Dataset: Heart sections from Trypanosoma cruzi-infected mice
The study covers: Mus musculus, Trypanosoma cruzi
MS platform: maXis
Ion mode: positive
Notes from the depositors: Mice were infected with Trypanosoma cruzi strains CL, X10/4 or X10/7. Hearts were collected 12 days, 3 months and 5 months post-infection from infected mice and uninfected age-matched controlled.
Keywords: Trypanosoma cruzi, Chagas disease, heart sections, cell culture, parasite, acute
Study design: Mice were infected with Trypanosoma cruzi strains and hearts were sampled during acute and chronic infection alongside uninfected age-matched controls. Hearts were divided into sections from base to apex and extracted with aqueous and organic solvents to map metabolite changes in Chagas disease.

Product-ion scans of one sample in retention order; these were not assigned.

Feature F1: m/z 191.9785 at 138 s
mass, Abundance
78.9982, 84
79.0222, 79
90.9487, 98
105.0461, 113
105.0730, 214
105.9638, 148
106.0428, 86
107.0513, 128
107.9606, 84
121.9669, 143
123.9682, 999
124.9685, 79
128.9847, 89
135.0442, 145
152.9811, 81
164.9838, 79
167.9614, 145
178.8822, 81

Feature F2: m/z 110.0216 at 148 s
mass, Abundance
74.9993, 50
84.0064, 139
86.0097, 91
87.0066, 911
89.9023, 38
90.9513, 50
96.0106, 999
96.0444, 35
105.0163, 197

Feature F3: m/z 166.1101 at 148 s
mass, Abundance
84.9616, 999
97.0095, 64
100.9458, 163
102.9727, 206
109.0736, 64
116.9861, 38
117.9594, 92
118.9675, 120
120.9823, 290
121.9658, 97
124.0893, 173
128.9382, 64
135.0481, 84

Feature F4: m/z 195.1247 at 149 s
mass, Abundance
84.9625, 72
91.0302, 106
100.9901, 81
107.0511, 537
109.9603, 118
116.9131, 120
118.9608, 90
125.9583, 99
133.9312, 88
135.0463, 999
144.9848, 102
149.9574, 76
153.9484, 72
168.9489, 83
172.9702, 92
187.9578, 76
188.9262, 192
190.9747, 72

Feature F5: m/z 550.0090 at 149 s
mass, Abundance
90.9553, 387
115.9604, 505
116.9612, 354
133.9716, 999
135.9477, 344
143.9082, 462
154.9994, 344
210.9732, 354
265.9406, 344
299.9254, 365
309.9809, 344
320.9140, 344
329.2693, 354
355.8948, 398
431.9633, 376
464.9835, 408
497.4962, 559
527.0021, 516

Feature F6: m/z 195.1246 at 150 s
mass, Abundance
82.9350, 68
89.0621, 87
90.0420, 90
90.9499, 137
105.0453, 109
107.0505, 526
109.9601, 246
125.0192, 81
132.9471, 96
135.0477, 999
147.9556, 115
166.9498, 118
170.9130, 152
170.9577, 131
179.0028, 81
186.9300, 118
186.9510, 81
188.9250, 109

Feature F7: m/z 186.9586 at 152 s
mass, Abundance
74.9579, 155
90.9493, 999
97.9713, 146
108.9586, 472
113.9638, 320
118.9426, 453
123.9467, 222
125.9609, 149
127.0794, 127
131.9790, 184
136.9529, 999
153.9592, 273
154.9237, 143
154.9641, 520
154.9938, 149
159.0695, 130
159.9616, 130
181.9536, 222

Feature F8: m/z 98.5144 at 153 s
mass, Abundance
74.9565, 68
87.0064, 676
89.9546, 78
90.9499, 207
93.0076, 123
95.0148, 97
96.0118, 999

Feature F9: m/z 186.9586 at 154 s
mass, Abundance
87.0949, 143
90.9500, 999
91.9549, 210
97.9699, 353
100.9464, 202
108.9605, 226
114.9788, 290
115.9815, 266
118.9457, 353
119.9761, 206
125.9611, 190
131.9763, 503
132.9780, 143
136.9551, 325
146.9642, 202
154.9656, 678
164.9835, 186
181.9518, 190

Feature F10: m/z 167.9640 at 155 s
mass, Abundance
80.9488, 258
84.9620, 999
85.0992, 55
95.0494, 193
97.0077, 108
102.9727, 153
105.9654, 82
108.9583, 111
116.9645, 118
120.9810, 124
121.9765, 98
122.9769, 75
139.9811, 85
144.9479, 69

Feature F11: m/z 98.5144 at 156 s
mass, Abundance
74.9999, 196
78.0011, 341
86.0088, 359
86.9761, 324
87.0032, 256
88.9530, 290
90.9481, 273
93.0091, 563
95.0140, 862
96.0113, 999
96.0728, 102

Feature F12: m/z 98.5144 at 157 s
mass, Abundance
86.0095, 811
87.0068, 785
88.9530, 222
89.9390, 205
90.9517, 999
91.9483, 282
93.0107, 649
95.0157, 376
96.0135, 418

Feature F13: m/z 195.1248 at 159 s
mass, Abundance
107.0507, 792
109.9567, 233
118.9149, 87
120.9849, 127
124.1157, 44
125.0172, 120
135.0458, 999
147.0000, 113
148.9346, 116
152.9091, 203
176.9279, 73
178.9124, 124
188.9350, 51
195.1216, 124

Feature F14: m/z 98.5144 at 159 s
mass, Abundance
87.0048, 877
88.9556, 116
90.9503, 774
91.9495, 200
93.0105, 451
94.0279, 251
96.0117, 999

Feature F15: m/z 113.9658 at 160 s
mass, Abundance
90.9498, 999
91.0258, 54
92.9552, 47
99.9492, 44
100.9450, 140
108.9602, 853

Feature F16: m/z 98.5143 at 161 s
mass, Abundance
84.0052, 107
87.0073, 999
90.9499, 370
93.0070, 127
96.0107, 617

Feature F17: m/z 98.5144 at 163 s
mass, Abundance
80.9480, 166
84.0058, 232
85.0109, 267
86.0114, 187
87.0072, 999
90.9510, 772
93.0107, 267
93.0510, 61
96.0123, 767
97.0136, 182

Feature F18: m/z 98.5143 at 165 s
mass, Abundance
80.9468, 81
83.9097, 91
83.9648, 94
84.0038, 310
84.1036, 57
86.0186, 178
87.0063, 528
90.9492, 360
95.0162, 249
96.0112, 999

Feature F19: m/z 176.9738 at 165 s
mass, Abundance
84.9622, 183
88.9342, 134
89.9462, 177
90.9481, 190
91.0561, 999
97.0086, 82
100.9455, 180
108.9605, 324
113.9663, 85
119.0534, 344
125.9156, 115
146.9596, 108
148.9772, 105
150.0233, 157
153.9348, 92
167.0357, 141
171.9483, 121
173.9592, 147

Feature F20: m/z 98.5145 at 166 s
mass, Abundance
75.0033, 265
80.9479, 135
80.9753, 135
86.1140, 114
87.0039, 182
88.9519, 104
90.9469, 349
95.8700, 125
96.0123, 999
96.0405, 234
96.0977, 99

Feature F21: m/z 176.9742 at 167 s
mass, Abundance
84.9595, 84
86.0075, 100
88.0153, 111
88.9823, 98
89.9438, 133
90.9479, 163
91.0559, 999
95.0105, 367
107.9523, 282
114.9749, 179
119.0513, 258
122.0211, 149
126.9695, 87
135.9445, 187
148.0183, 90
148.0963, 87
167.9893, 98
169.0373, 92

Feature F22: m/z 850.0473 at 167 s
mass, Abundance
95.0659, 68
164.9033, 65
175.9888, 79
183.9595, 64
185.9505, 64
245.9328, 234
266.9240, 64
299.9346, 206
319.9276, 138
388.9933, 68
543.9576, 105
563.9670, 158
583.9759, 119
675.9853, 178
695.9974, 75
807.9997, 999
809.0048, 239
850.0468, 106

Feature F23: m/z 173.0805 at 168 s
mass, Abundance
84.9633, 315
89.9097, 140
89.9422, 189
90.9044, 585
97.0087, 144
104.0098, 171
106.0276, 135
108.9154, 657
113.9436, 185
118.9422, 185
122.0224, 531
125.9628, 310
127.0018, 144
131.9336, 522
147.0318, 144
149.9444, 495
167.9533, 140
173.0819, 999

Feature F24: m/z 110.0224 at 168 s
mass, Abundance
84.0079, 41
85.0033, 35
87.0067, 999
88.9712, 41
90.9483, 253
95.0129, 31
96.0120, 795
96.0880, 41
96.1146, 36
97.0123, 38
98.0139, 36
99.9505, 54
101.9514, 31
105.0166, 142
106.0151, 31
106.9666, 56

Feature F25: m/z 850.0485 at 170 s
mass, Abundance
155.0087, 50
175.9901, 119
234.9637, 55
245.9388, 199
247.9333, 76
261.9700, 46
299.9292, 112
317.9451, 68
319.9388, 52
329.9777, 103
359.9533, 89
543.9623, 49
563.9666, 114
655.9678, 54
675.9844, 135
807.9969, 999
809.0026, 133
850.0450, 102

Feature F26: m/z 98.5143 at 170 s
mass, Abundance
78.0024, 681
87.0067, 400
89.9532, 364
90.9507, 999
95.0141, 388
96.0102, 658

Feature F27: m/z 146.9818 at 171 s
mass, Abundance
90.9477, 105
91.0575, 74
97.0100, 110
114.9735, 105
120.9825, 91
123.9659, 999
124.0161, 393
125.0185, 108
128.9496, 59
136.9565, 76
137.8733, 37
142.0250, 68

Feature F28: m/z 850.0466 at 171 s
mass, Abundance
95.0134, 49
155.0013, 57
243.9435, 69
245.9369, 107
246.9149, 74
247.9299, 68
319.9377, 58
328.9640, 43
337.9478, 52
543.9546, 48
563.9512, 69
635.9647, 63
655.9736, 61
675.9776, 159
693.9931, 60
807.9993, 999
809.0037, 183
850.0556, 111

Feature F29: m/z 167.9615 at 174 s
mass, Abundance
84.9618, 999
88.0525, 152
102.9736, 192
108.0462, 96
109.0416, 114
112.0380, 105
122.9806, 96
131.9284, 108
134.0650, 105
136.9310, 56
139.1143, 152
142.0349, 108
148.9774, 34

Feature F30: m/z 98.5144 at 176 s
mass, Abundance
84.0052, 622
87.0055, 999
88.9551, 622
90.9491, 197
93.0108, 540
95.0132, 639
96.0105, 491
